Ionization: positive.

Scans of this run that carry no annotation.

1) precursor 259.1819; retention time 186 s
109.100:55 110.103:4 131.060:5 132.068:16 133.076:26 183.094:5 241.173:100 242.173:22 259.181:52
